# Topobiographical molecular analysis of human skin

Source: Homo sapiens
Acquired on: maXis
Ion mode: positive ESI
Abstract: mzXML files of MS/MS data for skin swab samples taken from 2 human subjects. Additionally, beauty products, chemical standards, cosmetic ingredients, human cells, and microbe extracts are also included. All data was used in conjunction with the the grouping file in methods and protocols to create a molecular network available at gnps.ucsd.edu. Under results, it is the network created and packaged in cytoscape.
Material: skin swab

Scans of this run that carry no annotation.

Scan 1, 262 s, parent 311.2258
(302.179 0.109), (295.220 0.121), (294.218 0.146), (293.212 1.000), (275.202 0.134), (265.089 0.182), (245.202 0.105), (229.069 0.125), (215.139 0.101), (209.119 0.154),
(195.140 0.150), (183.132 0.105), (183.065 0.154), (181.120 0.105), (172.107 0.105), (151.109 0.235), (149.131 0.138), (141.134 0.105), (139.073 0.105), (117.089 0.109),
(99.044 0.121), (97.103 0.101)

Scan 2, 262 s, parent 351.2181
(351.214 1.000), (349.197 0.289), (335.059 0.081), (332.211 0.111), (323.234 0.096), (317.210 0.081), (305.242 0.081), (260.071 0.096), (235.099 0.078), (229.074 0.089),
(221.118 0.078), (215.136 0.096), (196.142 0.081), (194.126 0.089), (191.148 0.081), (163.151 0.096), (155.110 0.093), (149.129 0.081), (146.107 0.085), (139.109 0.089),
(127.148 0.096), (100.074 0.081)

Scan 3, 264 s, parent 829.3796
(558.129 0.073), (557.137 0.196), (521.118 0.071), (396.091 0.066), (395.081 0.304), (383.216 0.066), (379.077 0.064), (378.075 0.208), (377.071 1.000), (261.061 0.096),
(261.027 0.087), (255.228 0.272), (251.037 0.114), (244.048 0.071), (243.049 0.452), (223.136 0.064), (189.124 0.094), (175.122 0.062), (145.050 0.103), (135.025 0.100),
(127.037 0.155), (121.101 0.089)

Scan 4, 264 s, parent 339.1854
(339.181 0.093), (337.192 0.101), (337.105 1.000), (324.221 0.067), (323.184 0.062), (321.057 0.077), (306.205 0.064), (297.134 0.062), (267.197 0.150), (259.148 0.072),
(258.118 0.062), (249.184 0.057), (239.248 0.059), (228.123 0.070), (186.136 0.062), (182.111 0.062), (179.065 0.057), (164.107 0.059), (147.118 0.067), (111.076 0.057),
(111.016 0.062), (107.048 0.064)

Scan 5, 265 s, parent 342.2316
(342.231 0.102), (324.219 0.172), (323.084 0.086), (269.117 0.077), (268.192 0.185), (267.195 0.083), (249.185 0.129), (237.198 0.092), (228.124 0.148), (222.192 0.077),
(200.134 0.102), (194.169 0.086), (182.114 0.111), (181.128 0.080), (171.101 0.182), (164.077 0.135), (163.076 1.000), (133.097 0.114), (129.070 0.077), (123.078 0.083),
(106.036 0.077), (105.033 0.434)

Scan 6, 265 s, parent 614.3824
(326.129 0.096), (309.190 0.102), (273.240 0.455), (265.162 0.125), (257.239 0.111), (256.236 0.227), (255.230 1.000), (237.218 0.125), (232.127 0.114), (221.141 0.297),
(199.126 0.198), (178.110 0.137), (177.110 0.300), (175.093 0.175), (168.109 0.102), (163.059 0.175), (155.099 0.227), (135.123 0.122), (133.085 0.396), (124.078 0.210),
(113.057 0.096), (102.065 0.181)

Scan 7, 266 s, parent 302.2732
(302.269 0.080), (284.257 0.158), (268.255 0.063), (268.201 0.095), (267.250 0.272), (266.247 1.000), (261.114 0.071), (255.026 0.063), (254.247 0.090), (249.216 0.071),
(236.234 0.161), (200.200 0.080), (199.147 0.066), (183.175 0.209), (163.154 0.061), (163.074 0.061), (143.094 0.061), (141.089 0.073), (107.075 0.112), (107.052 0.090),
(95.085 0.124), (93.059 0.078)

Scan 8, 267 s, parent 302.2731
(284.259 0.058), (267.249 0.214), (266.247 1.000), (264.231 0.055), (255.256 0.029), (249.226 0.039), (248.240 0.051), (246.229 0.045), (237.234 0.037), (236.236 0.168),
(234.218 0.027), (231.219 0.032), (207.202 0.026), (200.198 0.035), (183.173 0.044), (167.057 0.027), (159.110 0.025), (149.061 0.043), (139.149 0.025), (121.101 0.044),
(109.100 0.045), (107.083 0.028)

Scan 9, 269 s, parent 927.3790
(925.041 0.196), (924.018 0.515), (923.013 1.000), (791.996 0.122), (679.973 0.115), (678.983 0.133), (655.131 0.119), (637.131 0.178), (636.981 0.111), (493.089 0.189),
(476.060 0.174), (475.074 0.437), (452.955 0.130), (439.060 0.137), (433.956 0.130), (349.043 0.189), (306.201 0.115), (244.045 0.122), (243.050 0.252), (145.047 0.163),
(99.006 0.144), (97.028 0.156)

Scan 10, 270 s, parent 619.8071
(459.289 0.102), (371.229 0.105), (327.200 0.091), (309.191 0.136), (276.154 0.171), (265.164 0.270), (243.151 0.225), (232.126 0.138), (221.138 0.838), (212.136 0.163),
(210.116 0.142), (199.125 0.696), (190.118 0.163), (177.112 0.892), (168.106 0.231), (166.089 0.127), (161.115 0.178), (155.097 0.411), (146.093 0.525), (133.086 1.000),
(124.081 0.576), (102.067 0.400)

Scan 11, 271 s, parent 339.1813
(337.103 1.000), (332.222 0.066), (322.191 0.066), (319.151 0.060), (317.093 0.069), (305.231 0.066), (305.169 0.072), (301.091 0.060), (296.091 0.075), (295.196 0.063),
(254.093 0.057), (238.062 0.078), (209.041 0.066), (205.081 0.084), (195.038 0.066), (193.119 0.057), (176.087 0.060), (167.073 0.063), (163.075 0.057), (146.884 0.072),
(142.082 0.063), (129.025 0.114)

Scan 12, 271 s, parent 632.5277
(371.224 0.215), (353.213 0.134), (351.203 0.137), (337.106 0.271), (309.197 0.137), (265.161 0.174), (235.792 0.153), (221.137 0.430), (210.114 0.146), (208.122 0.140),
(199.127 0.355), (177.113 0.614), (168.108 0.234), (166.089 0.218), (155.100 0.352), (146.095 0.212), (133.086 1.000), (131.071 0.190), (124.080 0.405), (117.087 0.131),
(113.060 0.125), (102.067 0.206)

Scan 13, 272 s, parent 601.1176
(598.337 0.141), (516.305 0.152), (485.292 0.141), (437.949 0.168), (397.249 0.160), (366.140 0.254), (365.134 1.000), (279.840 0.180), (265.166 0.376), (261.110 0.287),
(243.150 0.423), (221.137 0.439), (212.133 0.160), (199.124 0.702), (190.117 0.362), (177.111 0.520), (155.098 0.251), (146.092 0.207), (133.085 0.740), (131.071 0.229),
(124.080 0.412), (102.067 0.207)

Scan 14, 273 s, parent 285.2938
(283.002 0.147), (269.172 0.147), (268.123 0.147), (267.198 0.272), (266.118 0.191), (265.157 0.243), (256.161 0.169), (251.201 0.176), (241.236 0.441), (240.231 1.000),
(210.963 0.154), (209.187 0.257), (179.179 0.176), (164.926 0.176), (161.132 0.206), (161.090 0.147), (158.997 0.206), (139.112 0.184), (127.074 0.213), (119.085 0.147),
(106.078 0.191), (101.061 0.228)

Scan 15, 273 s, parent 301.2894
(285.096 0.027), (267.163 0.033), (261.109 0.024), (255.261 0.031), (245.053 0.028), (243.220 0.027), (242.232 0.041), (241.235 0.302), (240.232 1.000), (171.034 0.031),
(167.088 0.037), (163.070 0.036), (155.100 0.027), (142.823 0.027), (138.129 0.034), (129.828 0.028), (113.060 0.056), (111.118 0.033), (109.101 0.036), (107.050 0.037),
(104.070 0.028)

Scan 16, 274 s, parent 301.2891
(257.257 0.042), (255.104 0.045), (249.163 0.040), (242.235 0.045), (241.236 0.228), (240.232 1.000), (233.164 0.045), (230.198 0.059), (229.119 0.055), (197.194 0.045),
(163.075 0.049), (156.095 0.042), (155.105 0.042), (149.982 0.051), (142.071 0.045), (141.091 0.053), (135.117 0.042), (128.148 0.057), (122.079 0.047), (121.098 0.047),
(120.081 0.051), (113.057 0.040)

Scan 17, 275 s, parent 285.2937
(285.291 1.000), (283.142 0.090), (275.252 0.090), (266.063 0.094), (257.244 0.151), (247.237 0.090), (243.228 0.151), (241.237 0.156), (240.233 0.274), (232.151 0.132),
(217.174 0.094), (195.163 0.123), (177.041 0.099), (163.151 0.113), (131.109 0.118), (106.088 0.099), (105.070 0.099), (105.033 0.090)

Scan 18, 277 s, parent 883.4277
(866.406 0.231), (865.404 0.539), (777.349 0.264), (693.331 0.161), (651.316 0.157), (650.309 0.374), (649.306 0.476), (605.277 0.161), (477.234 0.190), (451.218 0.176),
(434.211 0.201), (433.202 1.000), (323.168 0.198), (261.133 0.304), (217.106 0.494), (173.082 0.469), (157.075 0.154), (156.073 0.249), (155.069 0.784), (113.057 0.187),
(111.044 0.278), (91.055 0.154)

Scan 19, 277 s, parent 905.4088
(905.398 1.000), (903.473 0.019), (902.479 0.020), (902.437 0.021), (901.450 0.021), (779.373 0.017), (777.351 0.021), (759.326 0.018), (671.293 0.038), (650.315 0.017),
(646.654 0.017), (616.711 0.017), (583.234 0.017), (561.248 0.017), (543.233 0.020), (473.199 0.020), (472.480 0.017), (455.171 0.030), (217.105 0.023), (155.072 0.023),
(149.095 0.026), (133.019 0.017)

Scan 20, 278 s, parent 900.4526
(900.444 1.000), (883.408 0.287), (866.413 0.279), (865.404 0.385), (817.346 0.271), (777.345 0.320), (671.297 0.238), (649.314 0.238), (629.477 0.229), (601.248 0.254),
(543.239 0.312), (452.262 0.254), (434.207 0.320), (433.201 0.410), (345.154 0.262), (323.176 0.229), (283.132 0.229), (274.181 0.262), (243.034 0.229), (185.110 0.229),
(155.070 0.902), (111.042 0.426)

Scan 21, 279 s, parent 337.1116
(335.219 1.000), (330.124 0.109), (321.203 0.158), (320.193 0.114), (317.293 0.109), (317.202 0.099), (299.282 0.109), (295.117 0.109), (276.097 0.094), (270.250 0.094),
(267.157 0.109), (264.085 0.104), (263.100 0.134), (247.093 0.124), (243.121 0.099), (239.237 0.099), (234.182 0.099), (221.151 0.099), (205.035 0.094), (161.131 0.119),
(133.063 0.119), (109.026 0.104)

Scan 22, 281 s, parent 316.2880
(298.270 0.114), (298.224 0.067), (287.121 0.073), (283.199 0.070), (282.267 0.101), (281.267 0.207), (280.264 1.000), (280.193 0.101), (279.195 0.267), (250.252 0.184),
(235.059 0.065), (233.190 0.117), (218.104 0.067), (201.115 0.091), (180.152 0.073), (178.098 0.065), (150.062 0.161), (149.060 0.832), (141.115 0.067), (109.104 0.096),
(105.034 0.233), (94.061 0.062)

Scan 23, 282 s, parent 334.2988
(334.294 0.666), (317.289 0.290), (316.285 1.000), (298.274 0.255), (296.037 0.086), (281.263 0.083), (281.175 0.107), (249.170 0.090), (239.255 0.083), (225.217 0.103),
(211.093 0.086), (187.109 0.090), (151.117 0.083), (149.059 0.645), (125.098 0.083), (123.093 0.086), (121.103 0.152), (120.083 0.079), (120.064 0.090), (106.034 0.097),
(105.036 0.241), (102.055 0.200)

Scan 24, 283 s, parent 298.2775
(298.274 0.395), (291.144 0.053), (283.112 0.053), (282.266 0.066), (281.266 0.151), (280.263 1.000), (278.250 0.083), (275.258 0.074), (263.235 0.089), (261.104 0.053),
(258.248 0.059), (257.244 0.104), (250.250 0.076), (239.236 0.064), (214.208 0.053), (197.189 0.089), (181.157 0.055), (179.178 0.106), (163.145 0.053), (151.151 0.053),
(109.101 0.064), (95.089 0.096)

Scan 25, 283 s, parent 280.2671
(280.264 1.000), (278.247 0.110), (275.126 0.032), (263.256 0.031), (263.232 0.028), (262.243 0.049), (250.253 0.052), (237.119 0.035), (195.122 0.034), (185.059 0.027),
(159.115 0.028), (156.061 0.035), (147.116 0.028), (135.123 0.030), (127.052 0.028), (117.069 0.028), (112.081 0.034), (108.086 0.031), (107.071 0.031), (106.067 0.034),
(95.049 0.028), (94.063 0.027)

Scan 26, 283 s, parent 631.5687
(623.827 0.088), (549.656 0.108), (467.140 0.092), (365.134 0.092), (350.721 0.092), (317.287 0.258), (316.284 1.000), (298.277 0.275), (295.945 0.122), (281.272 0.258),
(280.264 0.322), (279.251 0.088), (250.249 0.156), (229.809 0.095), (221.136 0.108), (164.100 0.092), (155.103 0.224), (146.090 0.261), (133.085 0.092), (124.081 0.088),
(103.072 0.085), (102.069 0.092)

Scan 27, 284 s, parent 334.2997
(334.298 0.098), (332.320 0.233), (332.270 0.081), (331.212 0.074), (317.210 0.078), (316.282 0.145), (293.177 0.122), (293.146 0.081), (289.106 0.081), (279.241 0.071),
(273.082 0.074), (270.278 0.081), (265.062 0.071), (217.098 0.098), (213.091 0.081), (203.098 0.095), (169.125 0.074), (150.064 0.115), (149.059 1.000), (149.027 0.084),
(133.079 0.071), (105.034 0.074)

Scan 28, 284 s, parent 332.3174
(332.315 0.405), (310.230 0.061), (307.145 0.073), (303.147 0.061), (298.268 0.067), (293.177 0.067), (281.058 0.092), (277.208 0.073), (270.281 0.061), (260.125 0.092),
(237.180 0.073), (192.158 0.061), (191.115 0.073), (165.090 0.067), (153.126 0.061), (151.063 0.064), (150.063 0.274), (149.060 1.000), (111.114 0.067), (109.102 0.083),
(105.068 0.061), (105.034 0.293)

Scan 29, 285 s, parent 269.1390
(269.136 1.000), (267.154 0.316), (251.241 0.137), (251.202 0.087), (249.810 0.091), (249.141 0.137), (240.209 0.095), (235.204 0.087), (235.133 0.091), (233.159 0.095),
(230.219 0.084), (213.065 0.087), (210.089 0.103), (191.099 0.099), (188.002 0.091), (173.134 0.087), (149.156 0.087), (139.108 0.087), (123.078 0.091), (117.071 0.087),
(107.083 0.084), (105.033 0.084)

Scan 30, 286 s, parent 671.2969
(671.289 1.000), (669.271 0.030), (668.341 0.040), (667.344 0.013), (652.307 0.020), (651.309 0.022), (650.310 0.017), (527.403 0.013), (483.260 0.014), (409.048 0.016),
(357.204 0.013), (243.154 0.025), (230.153 0.016), (199.127 0.014), (185.781 0.013), (168.105 0.015), (163.074 0.019), (155.069 0.025), (153.069 0.013), (133.086 0.032),
(105.033 0.014), (84.931 0.014)

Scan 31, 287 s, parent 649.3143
(649.305 1.000), (605.280 0.079), (389.180 0.069), (384.732 0.046), (366.134 0.044), (338.106 0.050), (337.109 0.119), (299.699 0.039), (248.066 0.046), (243.136 0.039),
(234.146 0.040), (227.143 0.046), (217.105 0.053), (177.111 0.071), (173.082 0.096), (156.075 0.072), (155.071 0.381), (133.084 0.057), (127.075 0.067), (113.059 0.044),
(111.042 0.043), (101.064 0.049)

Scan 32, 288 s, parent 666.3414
(666.333 1.000), (663.362 0.048), (651.316 0.130), (650.309 0.313), (649.306 0.843), (646.168 0.043), (527.250 0.046), (468.224 0.051), (467.217 0.048), (367.133 0.045),
(344.136 0.045), (229.140 0.048), (217.105 0.097), (181.089 0.049), (173.080 0.185), (156.071 0.083), (155.069 0.681), (137.056 0.051), (133.049 0.042), (127.077 0.074),
(113.057 0.060), (111.044 0.062)

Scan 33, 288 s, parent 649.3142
(649.307 1.000), (605.277 0.102), (480.305 0.065), (433.219 0.059), (363.193 0.055), (351.201 0.057), (347.211 0.055), (338.113 0.082), (337.105 0.388), (295.178 0.059),
(265.810 0.053), (254.141 0.065), (223.142 0.053), (217.106 0.139), (179.132 0.053), (173.081 0.112), (155.070 0.182), (145.094 0.080), (133.082 0.102), (127.077 0.110),
(117.096 0.053), (111.042 0.094)

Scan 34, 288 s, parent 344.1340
(344.130 0.309), (332.219 0.075), (328.217 0.101), (328.111 0.072), (306.264 0.066), (305.159 0.066), (275.143 0.066), (273.067 0.101), (261.095 0.069), (251.078 0.110),
(219.150 0.066), (206.093 0.066), (202.122 0.069), (184.054 0.078), (167.109 0.078), (164.077 0.309), (163.113 0.069), (163.075 1.000), (157.025 0.087), (143.811 0.066),
(106.036 0.069), (105.034 0.237)

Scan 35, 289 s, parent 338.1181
(336.223 1.000), (336.068 0.407), (335.303 0.407), (335.214 0.678), (312.201 0.373), (305.152 0.339), (296.191 0.424), (281.162 0.339), (278.096 0.407), (276.192 0.356),
(242.120 0.424), (222.967 0.407), (213.070 0.339), (208.986 0.339), (186.802 0.356), (183.051 0.322), (179.107 0.390), (163.077 0.322), (139.119 0.458), (112.985 0.322),
(103.058 0.356), (100.889 0.559)

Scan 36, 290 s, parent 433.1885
(431.273 0.812), (416.071 0.625), (397.984 0.781), (394.102 0.938), (390.050 1.000), (366.143 0.656), (295.194 0.719), (292.170 0.625), (261.124 0.687), (239.101 0.625),
(233.106 0.687), (229.023 0.656), (213.047 0.625), (211.130 0.656), (197.007 0.625), (191.049 0.906), (181.165 0.625), (165.010 0.719), (142.083 0.593), (112.112 0.625),
(107.089 0.656), (97.003 0.750)

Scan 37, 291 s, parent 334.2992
(334.295 1.000), (332.313 0.380), (317.285 0.222), (316.280 0.430), (313.193 0.100), (297.239 0.100), (277.138 0.109), (275.195 0.100), (262.259 0.091), (253.149 0.140),
(249.126 0.113), (220.093 0.095), (211.202 0.104), (189.045 0.100), (181.077 0.109), (173.139 0.091), (150.064 0.104), (149.102 0.104), (149.059 0.946), (127.081 0.100),
(121.101 0.118), (105.034 0.231)

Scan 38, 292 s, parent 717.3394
(689.350 0.508), (687.414 0.508), (686.304 0.542), (625.870 0.458), (593.154 0.458), (536.824 0.458), (480.048 0.559), (478.226 0.678), (442.220 0.441), (434.205 1.000),
(423.246 0.441), (381.191 0.475), (373.198 0.542), (366.136 0.491), (336.119 0.491), (313.196 0.475), (269.182 0.441), (211.142 0.475), (207.783 0.458), (153.096 0.508),
(146.090 0.542), (131.068 0.441)

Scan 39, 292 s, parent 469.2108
(469.206 1.000), (453.337 0.086), (435.267 0.110), (425.136 0.080), (409.182 0.233), (397.246 0.086), (322.227 0.100), (277.168 0.076), (273.171 0.086), (263.158 0.080),
(261.104 0.106), (221.097 0.080), (153.089 0.080), (143.084 0.076), (132.094 0.076), (129.081 0.073), (125.060 0.076), (121.101 0.073), (117.072 0.083), (106.079 0.073),
(105.070 0.080), (105.031 0.076)

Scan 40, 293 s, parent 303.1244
(303.121 0.358), (301.181 0.151), (290.215 0.139), (287.278 0.321), (286.323 0.133), (286.272 1.000), (285.230 0.146), (273.171 0.188), (269.264 0.358), (268.261 0.933),
(256.262 0.515), (239.245 0.158), (227.092 0.133), (224.234 0.133), (223.020 0.158), (173.105 0.146), (122.084 0.127), (121.098 0.176), (111.062 0.139), (109.101 0.151),
(107.081 0.139), (91.055 0.164)

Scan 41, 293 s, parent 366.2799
(354.361 0.467), (348.263 0.978), (341.238 0.467), (338.156 0.444), (337.082 0.444), (333.205 0.467), (317.207 0.533), (308.174 0.444), (306.368 0.600), (302.141 0.467),
(279.208 0.489), (278.195 0.578), (243.089 0.555), (229.140 0.444), (226.275 0.444), (193.096 0.511), (192.064 0.467), (183.140 0.489), (156.077 0.978), (149.097 0.444),
(110.070 1.000), (78.995 0.489)

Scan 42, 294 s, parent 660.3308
(660.328 0.437), (644.295 0.206), (643.302 0.433), (519.225 0.286), (477.234 0.231), (434.206 0.340), (433.208 1.000), (427.194 0.420), (365.160 0.458), (361.195 0.172),
(339.153 0.160), (262.137 0.189), (261.131 0.357), (221.140 0.181), (211.095 0.466), (173.083 0.168), (155.071 0.613), (150.060 0.235), (149.059 0.903), (131.086 0.181),
(111.043 0.403), (105.036 0.277)

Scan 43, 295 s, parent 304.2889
(294.994 0.800), (288.221 0.880), (285.193 0.800), (285.143 0.960), (284.294 0.840), (272.198 0.800), (263.045 1.000), (261.103 0.800), (259.202 0.840), (259.122 0.920),
(257.107 0.800), (253.007 0.920), (233.103 0.960), (227.191 0.800), (195.180 0.960), (171.034 0.960), (164.079 0.800), (162.961 0.800), (141.115 0.840), (134.067 0.840),
(130.066 0.800), (113.059 0.760)

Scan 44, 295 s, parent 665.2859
(665.279 1.000), (625.247 0.040), (544.647 0.034), (544.368 0.034), (473.198 0.034), (454.505 0.034), (365.135 0.061), (340.952 0.039), (337.107 0.050), (295.178 0.037),
(272.172 0.034), (259.084 0.034), (252.956 0.033), (249.100 0.033), (219.132 0.054), (219.047 0.036), (199.122 0.036), (177.105 0.034), (174.087 0.036), (163.118 0.034),
(146.092 0.044), (133.090 0.048)

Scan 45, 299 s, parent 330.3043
(313.287 0.058), (312.289 0.250), (297.163 0.040), (296.287 0.069), (295.282 0.224), (294.279 1.000), (293.210 0.044), (292.263 0.071), (277.250 0.114), (277.211 0.034),
(265.268 0.047), (264.270 0.243), (262.252 0.035), (228.232 0.060), (215.127 0.057), (211.207 0.084), (150.062 0.088), (149.060 0.731), (123.066 0.042), (106.040 0.036),
(105.033 0.079), (88.956 0.036)

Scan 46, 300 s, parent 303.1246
(303.120 1.000), (301.267 0.036), (301.139 0.242), (289.214 0.031), (287.202 0.104), (285.100 0.033), (283.032 0.034), (282.176 0.040), (257.895 0.030), (256.269 0.028),
(217.124 0.037), (209.096 0.036), (203.047 0.034), (174.991 0.033), (165.018 0.040), (156.154 0.034), (155.108 0.028), (127.081 0.040), (113.064 0.037), (105.031 0.034),
(103.040 0.031), (91.052 0.036)

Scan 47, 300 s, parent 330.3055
(328.258 0.075), (311.152 0.075), (297.170 0.089), (294.278 0.353), (292.187 0.075), (291.205 0.075), (287.991 0.082), (277.219 0.096), (262.121 0.075), (215.129 0.147),
(191.068 0.079), (190.121 0.099), (189.115 0.089), (180.101 0.075), (171.101 0.182), (150.063 0.082), (149.060 1.000), (137.102 0.075), (126.094 0.075), (107.086 0.089),
(105.034 0.243), (91.059 0.072)

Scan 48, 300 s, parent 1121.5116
(1121.495 1.000), (1119.577 0.036), (1118.539 0.055), (1117.536 0.064), (1081.510 0.036), (905.378 0.034), (887.398 0.050), (821.438 0.034), (635.096 0.036), (601.255 0.037),
(543.239 0.036), (472.044 0.036), (445.269 0.036), (440.236 0.039), (311.222 0.044), (265.097 0.037), (259.078 0.034), (203.101 0.041), (183.118 0.036), (130.059 0.039),
(115.075 0.045), (107.085 0.037)

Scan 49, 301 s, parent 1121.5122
(1118.551 0.979), (1117.544 1.000), (1116.532 0.532), (1058.731 0.532), (1033.444 0.574), (993.474 0.596), (924.965 0.532), (783.132 0.553), (652.542 0.532), (577.338 0.489),
(389.214 0.596), (380.194 0.532), (355.204 0.510), (265.152 0.574), (261.104 0.532), (206.107 0.510), (205.101 0.468), (199.144 0.553), (173.083 0.489), (160.077 0.510),
(155.071 0.915), (107.048 0.468)

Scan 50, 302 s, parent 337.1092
(337.105 1.000), (335.218 0.113), (332.219 0.026), (315.124 0.035), (305.144 0.025), (303.161 0.029), (302.220 0.045), (298.155 0.026), (297.159 0.025), (285.222 0.023),
(277.191 0.031), (275.090 0.025), (272.104 0.026), (262.936 0.023), (232.863 0.025), (193.121 0.026), (192.235 0.025), (182.122 0.023), (175.006 0.029), (166.100 0.028),
(159.103 0.029), (141.962 0.031)

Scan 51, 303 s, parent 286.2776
(286.276 0.073), (270.270 0.050), (269.265 0.212), (268.263 1.000), (267.184 0.028), (259.715 0.031), (257.288 0.028), (250.252 0.160), (240.249 0.031), (240.135 0.028),
(239.247 0.028), (238.255 0.149), (238.207 0.028), (151.149 0.031), (141.162 0.028), (135.128 0.028), (135.084 0.029), (123.089 0.035), (109.102 0.034), (107.087 0.051),
(91.055 0.028), (80.962 0.033)

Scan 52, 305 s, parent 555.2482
(506.297 0.522), (502.323 0.565), (459.245 0.500), (432.684 0.500), (404.232 0.565), (337.099 0.848), (275.113 0.500), (272.097 0.652), (247.133 0.674), (203.112 0.587),
(198.077 0.543), (188.125 0.587), (185.985 0.587), (181.090 0.608), (175.138 0.500), (145.104 1.000), (131.085 0.826), (125.060 0.608), (117.071 0.869), (115.053 0.500),
(112.089 0.522), (105.033 0.652)

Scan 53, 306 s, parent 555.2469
(555.239 1.000), (534.343 0.112), (528.993 0.142), (519.334 0.092), (505.361 0.115), (495.216 0.142), (483.994 0.092), (436.128 0.112), (365.200 0.092), (337.104 0.092),
(301.108 0.104), (251.097 0.092), (227.095 0.096), (219.141 0.112), (173.133 0.173), (168.109 0.108), (159.123 0.100), (151.110 0.092), (141.094 0.096), (131.080 0.138),
(117.073 0.112), (115.053 0.092)

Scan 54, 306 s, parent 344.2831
(337.765 0.059), (327.218 0.067), (307.271 0.059), (297.290 0.065), (257.151 0.062), (210.195 0.070), (208.122 0.086), (199.166 0.067), (164.079 0.099), (163.074 1.000),
(157.120 0.075), (155.100 0.065), (151.075 0.056), (145.101 0.065), (141.023 0.062), (115.077 0.056), (111.039 0.108), (109.097 0.070), (106.038 0.056), (105.032 0.357),
(104.070 0.059), (100.015 0.059)

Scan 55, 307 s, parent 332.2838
(332.280 0.465), (330.300 0.108), (330.149 0.063), (314.271 0.080), (279.235 0.051), (253.178 0.060), (251.233 0.051), (251.179 0.051), (235.090 0.060), (177.168 0.048),
(150.131 0.048), (150.060 0.048), (149.060 1.000), (148.903 0.048), (139.077 0.065), (122.081 0.145), (110.092 0.058), (109.099 0.063), (106.069 0.058), (106.040 0.048),
(105.034 0.193), (104.070 0.243)

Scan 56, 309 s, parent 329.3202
(329.317 0.271), (323.231 0.054), (292.190 0.056), (273.233 0.056), (270.272 0.067), (269.267 0.180), (268.264 1.000), (254.099 0.059), (252.107 0.070), (251.185 0.054),
(205.141 0.067), (195.144 0.062), (187.153 0.054), (179.089 0.054), (157.079 0.062), (149.059 0.532), (135.121 0.070), (133.074 0.062), (124.099 0.051), (121.107 0.075),
(106.049 0.067), (105.069 0.056)

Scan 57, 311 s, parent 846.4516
(842.365 0.048), (702.658 0.039), (621.644 0.039), (620.707 0.046), (438.192 0.067), (437.194 0.994), (435.291 0.069), (433.237 0.156), (432.236 0.274), (417.217 0.060),
(416.216 0.198), (415.210 1.000), (317.210 0.039), (281.138 0.055), (136.084 0.057), (135.082 0.192), (133.065 0.043), (121.070 0.039), (120.086 0.046), (119.085 0.415),
(111.044 0.039), (107.085 0.084)

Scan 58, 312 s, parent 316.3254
(314.341 0.071), (301.329 0.077), (300.301 0.068), (279.211 0.065), (272.094 0.065), (248.129 0.074), (227.125 0.094), (226.077 0.074), (216.904 0.077), (212.157 0.068),
(210.957 0.083), (205.862 0.065), (166.129 0.080), (150.064 0.218), (149.059 1.000), (146.191 0.080), (134.927 0.065), (107.087 0.121), (106.040 0.118), (105.033 0.310),
(96.091 0.071), (91.054 0.065)

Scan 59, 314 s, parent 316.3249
(316.321 1.000), (301.230 0.029), (296.218 0.027), (283.225 0.028), (282.217 0.040), (281.211 0.152), (279.231 0.063), (264.204 0.030), (255.150 0.026), (240.082 0.030),
(211.205 0.059), (177.096 0.037), (173.089 0.032), (163.074 0.234), (150.063 0.040), (149.093 0.032), (149.060 0.297), (123.079 0.048), (107.052 0.025), (106.049 0.059),
(105.034 0.080), (92.062 0.031)

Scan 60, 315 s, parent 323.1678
(323.170 0.155), (321.243 0.091), (321.204 0.437), (321.109 1.000), (308.294 0.091), (303.113 0.046), (285.281 0.097), (283.182 0.052), (230.098 0.048), (210.158 0.046),
(206.067 0.048), (197.090 0.046), (181.066 0.054), (176.080 0.087), (159.120 0.046), (151.074 0.046), (149.063 0.048), (147.083 0.044), (133.062 0.044), (108.052 0.052),
(102.045 0.048), (95.084 0.044)

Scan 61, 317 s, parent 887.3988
(887.388 1.000), (885.446 0.012), (884.438 0.029), (883.433 0.029), (867.403 0.021), (866.407 0.044), (732.915 0.016), (727.553 0.011), (672.302 0.013), (639.131 0.011),
(607.286 0.011), (594.859 0.011), (573.288 0.016), (555.288 0.011), (437.188 0.014), (433.201 0.011), (415.219 0.011), (264.049 0.010), (217.185 0.011), (155.075 0.017),
(131.081 0.010), (113.057 0.011)

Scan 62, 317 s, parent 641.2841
(641.279 1.000), (532.855 0.070), (485.308 0.073), (342.198 0.070), (337.102 0.096), (288.082 0.082), (276.133 0.070), (260.175 0.125), (255.181 0.067), (221.118 0.064),
(220.123 0.087), (219.080 0.067), (199.153 0.067), (191.131 0.067), (158.101 0.064), (157.105 0.125), (155.101 0.070), (144.085 0.076), (142.070 0.064), (133.081 0.067),
(117.095 0.076), (107.084 0.070)

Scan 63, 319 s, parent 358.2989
(356.295 0.067), (352.190 0.081), (343.022 0.077), (325.196 0.074), (317.168 0.084), (311.183 0.070), (310.233 0.077), (298.153 0.060), (227.161 0.081), (221.080 0.084),
(187.109 0.077), (164.078 0.144), (163.075 1.000), (162.930 0.067), (139.072 0.070), (133.102 0.095), (121.068 0.070), (106.040 0.077), (105.033 0.340), (97.101 0.074),
(93.072 0.081)
